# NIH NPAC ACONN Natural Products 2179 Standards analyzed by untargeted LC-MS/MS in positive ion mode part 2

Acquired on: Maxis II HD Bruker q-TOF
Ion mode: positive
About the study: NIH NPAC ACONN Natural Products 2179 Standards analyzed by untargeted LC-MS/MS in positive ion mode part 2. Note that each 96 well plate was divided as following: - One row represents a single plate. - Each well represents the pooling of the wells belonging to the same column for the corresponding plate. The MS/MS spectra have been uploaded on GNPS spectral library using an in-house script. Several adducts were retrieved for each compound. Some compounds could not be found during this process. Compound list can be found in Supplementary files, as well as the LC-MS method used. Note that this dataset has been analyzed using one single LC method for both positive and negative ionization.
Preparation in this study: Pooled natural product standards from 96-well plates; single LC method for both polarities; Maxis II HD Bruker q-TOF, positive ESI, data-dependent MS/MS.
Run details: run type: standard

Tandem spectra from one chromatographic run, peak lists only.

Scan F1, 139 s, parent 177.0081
strong (>30%): 86.003 95.009 104.014
medium (5-30%): 76.997 86.993 96.006 97.005 105.014 116.006 117.004 118.000 126.010 146.011 147.006
weak (<5%): 77.990 78.993 87.996 100.983 108.993 118.999 125.010 138.000

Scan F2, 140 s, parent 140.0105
strong (>30%): 97.008 99.003 124.964
medium (5-30%): 78.957 78.996 80.992 90.989 106.954 106.973 119.019 120.987 122.945 125.976 127.971 131.996 137.953
weak (<5%): 79.017 79.037 122.985

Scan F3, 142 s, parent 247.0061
strong (>30%): 143.013 159.009 168.918 168.992 171.905 186.928 187.004
medium (5-30%): 90.903 99.002 108.916 109.977 125.002 125.975 126.926 140.997 143.983 153.895 189.914
weak (<5%): 92.901 118.911 171.877 172.910

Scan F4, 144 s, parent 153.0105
strong (>30%): 78.996 97.008
medium (5-30%): 72.936 73.936 79.024 88.962 88.992 90.974 101.015 104.961 104.997 108.991 109.011 110.018 118.017 123.009 132.010 139.001 140.980 141.018 141.989
weak (<5%): 100.911

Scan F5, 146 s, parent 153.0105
strong (>30%): 78.997 97.006 101.013 104.994 108.990 123.008 139.001 141.017
medium (5-30%): 70.967 74.930 79.019 88.991 90.975 100.944 105.917 109.009 110.017 118.018 122.968 124.987 140.981 143.974

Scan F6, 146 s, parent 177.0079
strong (>30%): 86.003 95.009 104.015
medium (5-30%): 76.998 86.995 87.995 96.007 97.005 105.013 116.006 117.004 118.001 125.013 126.009 147.006
weak (<5%): 78.991 98.001 99.989 106.009 108.007 108.997 146.010

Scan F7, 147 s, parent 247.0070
strong (>30%): 143.012 153.895 159.008 168.993 171.905 186.929 187.003
medium (5-30%): 90.903 99.004 108.914 125.002 140.996 143.983 168.920 187.929 189.054 189.917 190.915
weak (<5%): 127.001 142.977 154.900 204.938

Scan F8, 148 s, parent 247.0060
strong (>30%): 143.011 143.983 153.896 159.007 168.918 168.992 171.906 186.930 187.003
medium (5-30%): 90.904 97.007 108.914 125.003 140.998 166.991 188.926 189.913
weak (<5%): 144.130 149.935 153.975 160.013 204.937

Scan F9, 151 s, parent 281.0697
strong (>30%): 98.975 105.046 116.986 117.035 131.050 137.060 145.030 149.063 169.068 177.056 193.098 195.077 197.055 201.055 206.071 209.097 221.096 223.078 249.064 251.073 265.041 266.095

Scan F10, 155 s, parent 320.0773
strong (>30%): 84.959 89.037 98.975 116.987 131.049 134.999 137.061 145.030 149.059 162.978 177.057 195.075 198.998
medium (5-30%): 158.997 177.006 193.044 211.030 237.030 260.020 265.042 279.054 287.052

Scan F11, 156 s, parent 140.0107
strong (>30%): 78.996 80.991 99.002 108.996 124.965 125.002
medium (5-30%): 78.960 90.986 96.995 97.995 101.993 103.001 105.965 110.008 117.012 118.999 119.016 120.932 122.964 123.998 125.974 127.002

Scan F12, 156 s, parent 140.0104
strong (>30%): 78.996 97.008 99.002
medium (5-30%): 69.987 76.964 80.990 88.991 96.971 98.004 101.007 101.995 110.006 117.016 120.022 122.968 123.974 124.966 125.001 140.007
weak (<5%): 78.973 118.013 126.998
